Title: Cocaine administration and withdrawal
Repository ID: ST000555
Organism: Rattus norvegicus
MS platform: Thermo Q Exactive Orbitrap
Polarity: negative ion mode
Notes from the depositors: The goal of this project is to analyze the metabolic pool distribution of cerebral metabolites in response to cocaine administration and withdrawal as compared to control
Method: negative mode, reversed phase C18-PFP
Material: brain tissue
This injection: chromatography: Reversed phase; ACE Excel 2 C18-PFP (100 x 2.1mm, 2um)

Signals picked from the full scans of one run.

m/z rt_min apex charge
604.2 2.17 8.4e3 -
672.1 2.17 7.0e3 -
606.1 2.17 6.3e3 -
671.4 2.17 6.1e3 -
603.2 2.17 5.4e3 -
648.4 2.17 4.2e4 -
727.0 2.17 2.0e4 1
657.9 2.17 9.4e3 -
667.2 2.17 9.1e3 -
254.1 2.17 8.4e3 -
921.4 2.17 8.0e3 -
672.7 2.17 7.8e3 -
968.9 2.17 7.6e3 -
577.2 2.17 7.1e3 -
767.8 2.17 6.8e3 -
201.1 2.17 6.7e3 -
278.3 2.17 6.4e3 -
998.5 2.17 6.2e3 -
585.1 2.17 6.2e3 -
920.6 2.17 6.2e3 -
856.9 2.17 6.2e3 -
151.0 2.17 5.8e3 -
895.3 2.17 5.8e3 -
594.4 2.17 5.6e3 -
799.3 2.17 5.4e3 1
649.4 2.18 3.4e4 1
827.3 2.18 2.8e4 -
647.4 2.18 2.5e4 -
253.1 2.18 2.2e4 -
860.2 2.18 2.1e4 -
438.2 2.18 1.7e4 -
275.1 2.18 1.7e4 1
588.3 2.18 1.5e4 1
596.2 2.18 1.4e4 -
379.3 2.18 1.1e4 -
485.3 2.18 1.0e4 -
455.1 2.18 9.8e3 1
609.9 2.18 9.5e3 -
522.5 2.18 8.3e3 -
335.2 2.18 8.2e3 -
314.2 2.18 8.0e3 -
474.2 2.18 7.2e3 -
231.2 2.18 7.2e3 -
911.2 2.18 7.1e3 -
880.9 2.18 6.9e3 -
219.2 2.18 6.8e3 -
807.1 2.18 6.6e3 -
791.0 2.18 6.3e3 -
501.3 2.18 6.0e3 -
977.3 2.18 5.7e3 -
434.3 2.19 4.1e4 1
643.4 2.19 3.7e4 -
559.5 2.19 2.0e4 -
783.1 2.19 1.3e4 -
646.4 2.19 1.3e4 -
904.9 2.19 1.2e4 1
316.2 2.19 1.1e4 1
855.2 2.19 1.1e4 -
665.2 2.19 9.6e3 -
852.7 2.19 7.0e3 -
812.9 2.19 6.6e3 1
849.9 2.19 6.2e3 -
472.1 2.19 5.4e3 -
340.1 2.19 3.7e4 1
638.4 2.19 3.6e4 1
548.2 2.19 2.7e4 -
569.9 2.19 2.2e4 1
560.1 2.19 2.0e4 1
844.2 2.19 1.7e4 1
637.4 2.19 1.5e4 -
552.3 2.19 1.2e4 -
192.1 2.19 1.0e4 -
884.6 2.19 9.4e3 -
850.4 2.19 9.0e3 -
384.0 2.19 8.9e3 -
500.4 2.19 8.4e3 -
774.7 2.19 8.1e3 -
433.2 2.19 7.5e3 -
869.2 2.19 7.5e3 -
302.2 2.19 7.4e3 -
116.1 2.19 7.4e3 -
615.1 2.19 7.3e3 -
235.3 2.19 7.2e3 -
263.1 2.19 6.6e3 -
475.2 2.19 6.6e3 -
324.3 2.19 6.3e3 -
656.2 2.19 6.2e3 -
595.3 2.19 6.1e3 -
741.1 2.19 5.8e3 -
681.2 2.19 5.7e3 -
985.4 2.19 5.7e3 -
877.3 2.19 5.4e3 -
178.2 2.20 4.1e4 1
610.6 2.20 2.1e4 1
630.4 2.20 2.0e4 -
339.4 2.20 1.7e4 -
844.4 2.20 1.7e4 1
349.2 2.20 1.5e4 -
705.9 2.20 1.5e4 1
473.2 2.20 1.4e4 -
864.3 2.20 1.2e4 1
350.3 2.20 1.1e4 1
376.2 2.20 1.0e4 -
652.5 2.20 7.6e3 -
836.4 2.20 7.4e3 -
886.1 2.20 7.0e3 1
374.2 2.20 6.8e3 -
249.1 2.20 6.2e3 -
512.2 2.20 6.1e3 -
979.0 2.20 6.0e3 -
197.2 2.20 5.7e3 -
511.2 2.20 5.5e3 -
162.1 2.20 5.5e3 -
518.1 2.21 2.9e4 -
445.1 2.21 1.6e4 1
301.0 2.21 1.6e4 -
649.2 2.21 1.3e4 -
563.1 2.21 1.0e4 -
505.0 2.21 1.0e4 -
281.1 2.21 9.2e3 -
721.3 2.21 8.8e3 -
370.3 2.21 8.8e3 -
520.3 2.21 8.1e3 -
444.2 2.21 7.9e3 -
330.2 2.21 7.4e3 1
676.2 2.21 7.1e3 -
951.0 2.21 5.5e3 -
298.1 2.21 5.5e3 -
260.2 2.21 2.5e4 1
420.2 2.21 2.2e4 1
724.1 2.21 2.1e4 1
458.1 2.21 1.4e4 1
562.2 2.21 1.3e4 -
926.3 2.21 1.2e4 1
655.1 2.21 1.1e4 -
265.1 2.21 1.0e4 -
502.1 2.21 9.8e3 -
653.3 2.21 8.7e3 -
861.2 2.21 7.6e3 -
654.3 2.21 7.6e3 -
463.9 2.21 7.5e3 -
905.4 2.21 7.1e3 -
660.3 2.21 7.1e3 -
673.2 2.21 6.9e3 -
600.0 2.21 6.5e3 -
948.2 2.21 6.3e3 -
867.7 2.21 6.3e3 -
527.3 2.21 5.8e3 -
753.4 2.21 5.5e3 -
732.0 2.22 1.2e4 1
853.8 2.22 1.2e4 -
580.1 2.22 5.7e3 -
830.2 2.23 2.2e4 -
854.2 2.23 1.3e4 -
288.2 2.23 1.2e4 -
653.9 2.24 1.6e4 -
297.1 2.24 1.6e4 -
378.2 2.24 1.1e4 1
737.2 2.24 6.3e3 1
416.1 2.25 4.1e4 1
461.2 2.25 1.1e4 1
735.2 2.25 8.8e3 1
396.2 2.25 8.6e3 -
795.0 2.25 6.9e3 -
227.2 2.25 6.5e3 -
584.1 2.25 5.6e3 1
782.4 2.26 1.8e4 1
414.2 2.26 1.4e4 -
729.9 2.26 6.6e3 -
771.0 2.26 6.3e3 -
782.6 2.27 3.2e4 1
358.1 2.27 2.5e4 1
367.1 2.27 1.8e4 1
122.0 2.27 1.6e4 -
373.1 2.27 1.2e4 -
717.0 2.27 9.6e3 1
607.3 2.27 8.3e3 -
380.2 2.27 7.0e3 -
460.2 2.27 6.1e3 -
608.0 2.28 2.6e4 1
455.2 2.28 1.8e4 1
606.1 2.28 5.4e3 -
282.3 2.28 2.0e4 1
411.2 2.28 1.2e4 -
712.5 2.28 9.3e3 -
271.1 2.28 9.3e3 -
862.4 2.28 8.7e3 -
521.3 2.28 8.1e3 -
352.2 2.28 6.4e3 -
326.2 2.28 5.4e3 -
784.2 2.29 3.5e4 1
592.3 2.29 6.5e3 1
333.1 2.29 5.5e3 -
423.2 2.30 1.9e4 1
806.1 2.30 8.1e3 -
807.1 2.30 8.0e3 -
450.2 2.31 2.0e4 1
932.5 2.31 1.0e4 -
516.1 2.31 6.7e3 1
384.3 2.31 6.2e3 -
